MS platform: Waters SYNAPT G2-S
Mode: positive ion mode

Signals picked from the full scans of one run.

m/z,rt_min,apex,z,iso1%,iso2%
307.188,9.32,1.6e2,-,-,-
258.885,9.32,1.4e2,-,-,-
115.972,9.32,1.3e2,-,-,-
312.328,9.34,4.1e2,-,-,-
185.111,9.34,3.7e2,-,-,-
122.958,9.34,1.8e2,-,-,-
232.985,9.34,1.6e2,-,-,-
169.083,9.34,1.5e2,-,-,-
301.179,9.34,1.2e2,-,-,-
190.929,9.35,3.7e2,-,-,-
199.144,9.35,2.9e2,-,-,-
170.090,9.35,2.9e2,-,-,-
215.042,9.35,1.8e2,-,-,-
101.053,9.37,4.1e2,-,-,-
107.079,9.37,2.4e2,-,-,-
413.267,9.37,2.2e2,-,-,-
135.985,9.37,1.3e2,-,-,-
374.223,9.38,4.3e2,-,-,-
149.126,9.38,2.5e2,-,-,-
312.323,9.38,2.5e2,-,-,-
151.916,9.38,2.4e2,-,-,-
159.111,9.38,2.3e2,-,-,-
413.144,9.38,1.8e2,-,-,-
101.952,9.38,1.8e2,-,-,-
178.062,9.38,1.6e2,-,-,-
98.978,9.41,2.7e2,-,-,-
179.058,9.41,2.4e2,-,-,-
247.889,9.41,1.3e2,-,-,-
116.969,9.46,3.6e2,-,-,-
172.165,9.46,3.5e2,-,-,-
164.072,9.46,3.2e2,-,-,-
118.079,9.46,2.8e2,-,-,-
192.945,9.46,2.7e2,-,-,-
261.129,9.46,2.3e2,-,-,-
175.107,9.46,2.1e2,-,-,-
149.090,9.46,2.0e2,-,-,-
197.126,9.48,4.8e2,-,-,-
230.887,9.48,4.3e2,-,-,-
285.166,9.48,4.0e2,-,-,-
225.909,9.48,2.6e2,-,-,-
193.116,9.48,2.5e2,-,-,-
114.957,9.48,2.5e2,-,-,-
161.006,9.48,1.9e2,-,-,-
271.150,9.51,3.9e2,-,-,-
207.133,9.51,2.5e2,-,-,-
77.031,9.51,2.4e2,-,-,-
429.249,9.51,2.3e2,-,-,-
165.123,9.51,2.0e2,-,-,-
173.091,9.51,1.6e2,-,-,-
323.083,9.54,3.2e2,-,-,-
338.047,9.54,2.7e2,-,-,-
220.202,9.54,2.5e2,-,-,-
185.109,9.54,2.4e2,-,-,-
299.163,9.54,2.2e2,-,-,-
131.944,9.54,2.2e2,-,-,-
245.135,9.56,3.2e2,-,-,-
99.953,9.56,2.6e2,-,-,-
93.967,9.56,1.6e2,-,-,-
285.299,9.56,1.6e2,-,-,-
239.159,9.58,4.5e2,-,-,-
140.062,9.58,2.7e2,-,-,-
199.144,9.58,2.4e2,-,-,-
317.051,9.58,2.1e2,-,-,-
413.272,9.60,4.6e2,-,-,-
90.500,9.60,2.1e2,-,-,-
251.123,9.60,2.0e2,-,-,-
235.165,9.60,2.0e2,-,-,-
261.145,9.63,3.2e2,-,-,-
263.158,9.63,2.4e2,-,-,-
96.964,9.63,2.2e2,-,-,-
453.195,9.63,2.0e2,-,-,-
219.136,9.63,1.9e2,-,-,-
209.924,9.63,1.6e2,-,-,-
163.143,9.63,1.5e2,-,-,-
213.105,9.67,3.6e2,-,-,-
119.079,9.67,3.1e2,-,-,-
171.114,9.67,2.6e2,-,-,-
505.347,9.67,2.1e2,-,-,-
299.113,9.67,2.1e2,-,-,-
169.083,9.67,2.1e2,-,-,-
233.115,9.67,2.0e2,-,-,-
142.984,9.67,1.9e2,-,-,-
203.102,9.69,3.8e2,-,-,-
124.950,9.69,2.5e2,-,-,-
285.289,9.71,4.9e2,-,-,-
263.161,9.71,2.8e2,-,-,-
78.992,9.71,2.6e2,-,-,-
170.092,9.71,2.3e2,-,-,-
331.209,9.73,3.2e2,-,-,-
269.113,9.73,2.7e2,-,-,-
109.095,9.73,2.7e2,-,-,-
368.274,9.73,2.2e2,-,-,-
193.154,9.75,5.1e2,-,-,-
211.127,9.75,3.5e2,-,-,-
161.126,9.75,3.2e2,-,-,-
265.139,9.75,3.1e2,-,-,-
119.042,9.75,2.9e2,-,-,-
131.079,9.75,2.1e2,-,-,-
129.065,9.75,1.5e2,-,-,-
251.181,9.76,4.0e2,-,-,-
